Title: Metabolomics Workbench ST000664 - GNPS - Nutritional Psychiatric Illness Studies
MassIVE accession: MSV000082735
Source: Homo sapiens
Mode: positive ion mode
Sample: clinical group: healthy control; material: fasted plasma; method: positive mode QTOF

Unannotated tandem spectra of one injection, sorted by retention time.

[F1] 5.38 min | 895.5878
184.074 192
701.560 999
895.581 185

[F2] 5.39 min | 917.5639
540.476 45
664.465 128
723.540 999
917.566 125

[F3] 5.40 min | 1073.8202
540.477 46
664.476 242
723.541 999
724.542 60
1073.823 555

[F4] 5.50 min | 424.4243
59.063 999
162.948 114
180.952 47
222.016 59
239.148 65
250.254 66
355.251 254
364.258 596
364.753 176
394.260 43
418.197 91
424.430 466

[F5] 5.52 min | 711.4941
528.475 628
652.466 999

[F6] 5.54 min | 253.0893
59.063 413
116.968 677
134.978 56
195.037 999
253.089 107

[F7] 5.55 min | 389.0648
116.969 288
134.979 42
195.036 999
371.054 204
389.064 71

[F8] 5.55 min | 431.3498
116.967 66
151.076 20
165.059 19
165.091 31
166.096 26
167.070 140
193.087 16
195.037 237
203.107 19
205.121 20
207.099 25
237.082 349
413.339 24
431.356 999

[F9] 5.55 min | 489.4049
59.063 178
116.973 15
195.043 95
237.080 100
295.158 12
431.347 43
489.406 999

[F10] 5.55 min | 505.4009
59.063 933
165.092 48
195.034 118
280.128 47
384.977 74
427.361 58
445.368 119
470.384 102
470.394 41
505.394 999

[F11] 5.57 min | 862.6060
184.075 112
804.554 999
862.607 130

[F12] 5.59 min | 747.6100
184.073 439
689.559 999
747.599 560

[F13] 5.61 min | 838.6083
184.073 149
780.553 999
838.601 223

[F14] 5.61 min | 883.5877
184.073 197
689.556 999
825.582 48
883.582 350

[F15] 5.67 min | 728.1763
184.073 999
185.077 91

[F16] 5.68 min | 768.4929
125.001 56
162.955 45
184.073 999
585.437 51
693.453 50
709.424 766
752.512 53

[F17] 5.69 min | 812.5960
184.073 179
627.530 94
754.535 999
812.597 248

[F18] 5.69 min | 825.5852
184.073 45
184.078 30
253.087 36
642.481 32
642.526 115
676.445 97
724.553 27
752.485 27
766.487 48
766.500 50
766.527 113
803.499 28
808.616 28
825.587 999

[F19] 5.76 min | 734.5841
184.073 196
282.279 105
536.509 157
554.514 560
572.523 999
593.451 74

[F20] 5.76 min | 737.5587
184.072 16
554.492 167
678.482 219
737.550 999

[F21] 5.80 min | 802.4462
219.175 999
220.178 571
729.463 44
785.530 281

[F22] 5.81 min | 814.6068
184.074 146
756.552 999
814.601 181

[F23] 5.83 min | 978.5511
116.972 53
184.072 112
195.034 941
703.570 48
756.542 113
756.568 72
778.538 46
780.530 55
780.569 150
782.549 124
783.562 263
784.573 999
957.672 61
978.551 330

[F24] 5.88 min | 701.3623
184.074 999

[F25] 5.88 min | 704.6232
125.001 85
184.074 999
184.851 44
184.964 72
185.077 391
686.569 145
702.324 85

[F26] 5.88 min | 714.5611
184.074 427
542.495 223
573.493 40
666.484 353
703.574 999
704.577 95
714.560 117

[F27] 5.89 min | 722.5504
184.076 19
264.266 9
280.264 19
346.011 13
462.800 21
502.499 76
520.506 91
521.518 10
656.417 8
682.446 42
693.012 56
693.513 22
720.236 9
722.551 999

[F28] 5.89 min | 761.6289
184.074 319
703.574 999
761.627 140

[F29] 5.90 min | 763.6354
184.074 235
185.077 62
704.579 141
705.580 999
763.631 125

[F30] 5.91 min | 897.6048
184.074 199
703.573 999
897.605 173

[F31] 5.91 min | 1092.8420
184.075 281
666.459 55
703.573 999
704.577 599
723.237 58
725.555 825
726.560 372
756.560 70
756.585 69
757.558 105
778.542 134
780.536 48
898.575 99
1092.836 390

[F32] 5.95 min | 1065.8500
184.074 252
520.334 40
666.475 208
703.578 999
704.599 74
725.555 664
782.573 346
1065.846 264

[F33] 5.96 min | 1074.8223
693.513 168
722.563 336
723.029 165
723.051 153
723.076 244
723.547 422
744.544 149
752.303 137
782.589 267
804.528 180
880.550 331
1014.484 166
1014.538 992
1014.568 999

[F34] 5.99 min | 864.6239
184.073 111
806.568 999
864.622 202

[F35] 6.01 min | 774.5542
184.074 467
583.472 85
621.485 54
707.450 61
707.482 118
716.576 141
744.554 861
745.453 44
745.487 89
745.544 147
766.531 703
767.494 45
767.536 52
774.565 999

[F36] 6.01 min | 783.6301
125.001 77
184.074 999
185.077 385
781.063 155

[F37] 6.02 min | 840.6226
184.074 123
782.568 999
840.620 132

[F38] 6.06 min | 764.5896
184.074 196
337.273 92
623.504 999
706.538 435

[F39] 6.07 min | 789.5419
184.074 102
185.077 22
603.538 58
604.534 400
606.515 19
627.535 19
648.503 80
729.517 24
730.502 18
730.589 31
731.594 257
789.550 999

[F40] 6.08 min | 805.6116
146.982 81
184.074 382
600.503 186
621.485 146
622.489 817
745.478 102
746.482 999
802.970 42

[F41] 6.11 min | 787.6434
184.074 331
668.502 57
727.571 428
729.588 999

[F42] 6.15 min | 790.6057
184.074 165
369.353 115
404.388 46
732.554 999
790.596 240

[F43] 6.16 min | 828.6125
146.981 43
623.504 109
645.485 798
769.477 999
770.569 200
825.897 43

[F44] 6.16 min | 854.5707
146.983 7
184.074 26
645.485 39
649.494 8
671.497 115
769.467 11
795.497 111
796.573 57
804.557 10
828.520 10
828.558 14
837.590 8
851.839 7
854.562 999

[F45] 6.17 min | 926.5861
184.074 106
732.553 999
926.580 275

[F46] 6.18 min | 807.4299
125.001 79
184.074 999
184.963 46
185.076 354
804.985 171

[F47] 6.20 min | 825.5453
184.075 65
478.328 104
550.330 123
623.509 25
697.428 37
766.509 27
767.573 210
785.436 21
806.570 73
807.573 30
807.638 14
808.593 32
809.579 27
825.546 999

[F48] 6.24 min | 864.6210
184.073 127
806.570 999
864.618 207

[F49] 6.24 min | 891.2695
184.075 148
613.555 67
614.557 132
758.561 40
832.578 113
832.614 50
833.584 999
874.602 76
891.282 56

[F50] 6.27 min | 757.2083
184.073 999
185.076 138

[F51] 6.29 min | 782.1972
125.000 83
184.073 999
184.963 63
496.338 56
780.061 164

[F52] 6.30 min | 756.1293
125.002 52
184.073 999
185.075 89

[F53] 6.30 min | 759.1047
86.098 47
125.000 108
184.073 999
184.963 49
185.075 151
756.138 48
757.139 47

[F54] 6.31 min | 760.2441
125.000 78
184.074 999
185.076 428
186.078 194
758.139 82

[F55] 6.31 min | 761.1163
125.000 49
184.074 999
185.077 389
186.078 206

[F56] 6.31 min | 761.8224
184.074 999
185.077 540
186.078 427
187.081 66
759.131 83

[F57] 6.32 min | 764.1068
579.533 999
623.500 751

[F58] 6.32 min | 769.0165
184.073 683
185.077 121
186.079 52
579.529 274
580.538 108
597.484 71
721.484 81
758.566 598
759.574 797
760.574 999
761.583 503
762.573 129

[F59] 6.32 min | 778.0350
478.330 107
479.331 49
502.329 157
503.329 56
575.504 48
576.503 30
637.909 17
649.419 20
649.925 41
664.266 20
737.436 21
758.556 20
759.561 23
778.043 999

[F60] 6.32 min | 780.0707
146.981 60
184.073 670
185.077 101
575.503 125
597.480 587
721.477 695
758.565 630
759.570 999
760.573 467

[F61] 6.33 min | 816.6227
184.073 154
758.567 999
816.618 148

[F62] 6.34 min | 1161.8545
184.073 127
758.564 999
759.574 214
780.551 130
781.558 106
782.568 396
783.573 217
784.583 56
804.548 43
805.555 44
806.559 92
808.581 320
1161.842 130

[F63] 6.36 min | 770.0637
184.075 182
579.533 161
580.538 999
581.541 449
597.485 54
598.488 41
721.477 61
722.482 52
752.549 48
758.569 394
759.571 342
770.060 46

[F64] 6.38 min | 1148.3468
184.074 73
721.480 89
758.568 696
759.568 103
780.546 999
781.557 102
1148.335 174

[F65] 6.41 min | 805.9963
184.073 953
185.076 60
601.520 92
623.496 390
747.489 518
747.572 77
784.583 737
785.584 999
786.593 383

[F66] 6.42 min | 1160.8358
184.073 223
746.566 322
747.561 82
758.567 910
759.559 200
780.546 665
781.548 176
782.551 108
783.560 117
784.581 999
785.557 105
785.606 202
804.554 82
806.557 444

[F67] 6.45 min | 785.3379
125.001 92
184.074 999
184.964 61
185.076 321
783.074 161

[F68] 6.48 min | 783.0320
184.074 999
185.077 58
758.566 61
759.572 47
780.550 60

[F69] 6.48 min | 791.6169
184.074 705
185.075 106
605.553 118
606.554 999
650.523 144

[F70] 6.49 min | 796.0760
184.074 999
579.534 227
580.535 128
623.495 111
624.507 68
747.490 142
748.496 109
784.585 802
785.589 743
796.074 88

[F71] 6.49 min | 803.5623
184.073 52
478.332 84
502.329 66
504.347 52
528.343 105
601.520 67
662.435 19
675.440 33
690.290 19
763.463 19
784.584 43
784.610 25
785.593 15
803.559 999

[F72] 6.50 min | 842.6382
184.074 132
784.582 999
842.636 144

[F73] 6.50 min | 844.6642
184.073 118
785.588 140
786.590 999

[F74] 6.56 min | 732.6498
125.000 64
184.073 999
185.076 393
714.598 123
730.259 77

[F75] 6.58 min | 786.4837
184.074 999
185.077 401
186.078 163
784.070 90

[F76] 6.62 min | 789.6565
184.073 317
606.488 56
730.480 330
731.602 999
772.586 40
784.584 47

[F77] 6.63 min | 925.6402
184.073 157
731.602 999
925.631 202

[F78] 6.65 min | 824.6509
184.074 222
766.574 999

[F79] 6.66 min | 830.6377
184.074 133
772.584 999
830.631 285

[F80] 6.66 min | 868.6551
184.074 106
810.599 999
868.651 202

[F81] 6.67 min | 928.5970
184.073 106
734.569 999
928.598 273

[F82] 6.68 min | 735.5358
184.074 999
185.077 273
733.214 69

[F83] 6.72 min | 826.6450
184.073 156
768.587 999
826.635 220

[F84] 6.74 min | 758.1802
184.073 999
185.076 110

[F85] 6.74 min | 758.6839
184.074 999
185.076 196
740.612 63
756.168 60

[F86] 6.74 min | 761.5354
86.098 45
125.001 105
184.074 999
184.851 51
184.963 67
185.076 388
497.343 53
759.149 212

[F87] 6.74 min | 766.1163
184.074 999
185.076 80
186.077 41
580.533 85
581.539 92
625.518 657
707.496 175
761.579 346

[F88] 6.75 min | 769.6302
184.074 935
185.076 187
628.534 103
760.583 999
761.587 957
762.590 93

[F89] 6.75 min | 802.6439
184.073 185
744.586 999
794.601 58

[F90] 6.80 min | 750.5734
279.269 41
361.274 763
364.261 408
387.289 999
390.276 528
484.280 90
510.295 84
609.523 642
732.529 82

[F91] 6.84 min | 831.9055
184.073 675
185.076 77
648.559 52
649.519 186
772.563 95
772.620 55
773.516 203
773.600 542
786.597 52
810.600 977
811.603 999
812.603 164
